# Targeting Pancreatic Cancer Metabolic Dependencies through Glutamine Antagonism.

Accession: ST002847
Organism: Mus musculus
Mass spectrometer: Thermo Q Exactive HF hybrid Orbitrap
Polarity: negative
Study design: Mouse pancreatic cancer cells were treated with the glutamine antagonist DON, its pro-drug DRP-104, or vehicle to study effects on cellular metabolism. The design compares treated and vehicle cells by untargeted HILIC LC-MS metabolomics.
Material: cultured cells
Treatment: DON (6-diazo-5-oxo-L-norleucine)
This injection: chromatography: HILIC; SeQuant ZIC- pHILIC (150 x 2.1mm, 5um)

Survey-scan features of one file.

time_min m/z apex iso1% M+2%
20.14 155.9458 5.0e4 - -
20.14 91.0368 4.7e4 - -
20.16 169.0974 6.2e4 - -
20.16 173.1445 3.2e4 - -
20.18 121.9921 3.0e4 - -
20.20 174.1071 4.9e4 - -
20.20 178.0589 4.8e4 - -
20.25 235.0780 4.9e4 - -
20.27 205.0938 1.7e5 - -
20.27 94.9965 1.0e5 - -
20.27 293.0623 3.7e4 - -
20.27 93.0176 3.6e4 - -
20.27 182.1084 3.4e4 - -
20.27 379.2049 3.1e4 - -
20.27 301.0496 3.0e4 - -
20.29 245.0863 4.9e4 - -
20.31 303.0706 3.4e4 - -
20.33 195.0856 1.4e5 - -
20.33 187.0701 5.2e4 - -
20.33 183.1562 3.5e4 - -
20.33 329.0292 3.2e4 - -
20.33 173.1450 3.1e4 - -
20.35 121.9924 3.5e4 - -
20.37 311.0582 2.7e4 - -
20.39 173.0617 2.7e4 - -
20.42 94.9627 1.1e5 - -
20.42 172.9163 5.0e4 - -
20.42 91.0050 4.3e4 - -
20.42 127.9825 4.3e4 - -
20.42 179.0552 3.5e4 - -
20.42 183.0675 3.2e4 - -
20.44 238.8909 9.4e4 - -
20.46 94.9959 1.0e5 - -
20.46 121.9930 3.0e4 - -
20.48 133.0129 2.8e4 - -
20.50 121.9934 2.9e4 - -
20.57 155.9459 4.3e4 - -
20.61 121.9945 3.1e4 - -
20.63 114.9350 1.7e5 - -
20.63 158.9430 5.2e4 - -
20.66 121.9931 2.8e4 - -
20.68 94.9622 6.2e4 - -
20.77 94.9961 1.0e5 - -
20.77 172.9983 5.0e4 - -
20.77 91.0368 3.8e4 - -
20.77 132.8669 3.6e4 - -
20.77 127.9821 2.8e4 - -
20.77 76.9811 2.7e4 - -
20.77 166.0924 2.7e4 - -
20.81 156.9427 3.4e4 - -
20.83 140.9767 3.2e4 - -
20.83 170.0200 2.8e4 - -
20.86 114.9350 1.7e5 - -
20.86 172.9148 3.3e4 - -
20.88 134.9718 4.1e4 - -
20.88 121.9948 2.9e4 - -
20.92 74.0236 3.2e4 - -
20.97 158.9432 5.7e4 - -
20.97 134.8644 2.7e4 - -
20.99 94.9628 1.1e5 - -
20.99 172.9159 5.2e4 - -
20.99 91.0052 4.3e4 - -
20.99 127.9828 4.3e4 - -
20.99 166.0147 3.1e4 - -
21.01 170.0196 3.0e4 - -
21.03 93.0176 3.3e4 - -
21.11 134.8642 3.1e4 - -
21.13 167.0566 2.8e4 - -
21.15 173.1038 3.6e4 - -
21.17 139.0059 1.2e5 - -
21.17 94.9960 1.1e5 - -
21.17 121.9953 3.1e4 - -
21.20 114.9350 1.7e5 - -
21.22 121.9964 2.9e4 - -
21.24 89.0416 1.0e5 - -
21.26 179.0551 2.8e4 - -
21.28 165.0185 8.7e4 - -
21.28 91.0052 4.7e4 - -
21.28 93.0176 3.8e4 - -
21.33 114.9350 1.7e5 - -
21.35 94.9959 1.1e5 - -
21.35 134.8642 4.6e4 - -
21.35 196.9282 3.6e4 - -
21.35 76.9808 2.8e4 - -
21.40 169.0974 7.7e4 8 -
21.40 158.9431 5.2e4 - -
21.40 195.9048 2.8e4 - -
21.42 94.9626 1.1e5 - -
21.42 172.9158 5.7e4 - -
21.42 127.9828 4.7e4 - -
21.42 121.9959 3.0e4 - -
21.42 166.0146 3.0e4 - -
21.42 76.9566 2.9e4 - -
21.42 154.9112 2.7e4 - -
21.45 170.0200 4.2e4 - -
21.56 94.9964 1.1e5 - -
21.56 172.9987 5.4e4 - -
21.56 91.0368 4.7e4 - -
21.56 93.0176 3.9e4 - -
21.56 121.9963 3.1e4 - -
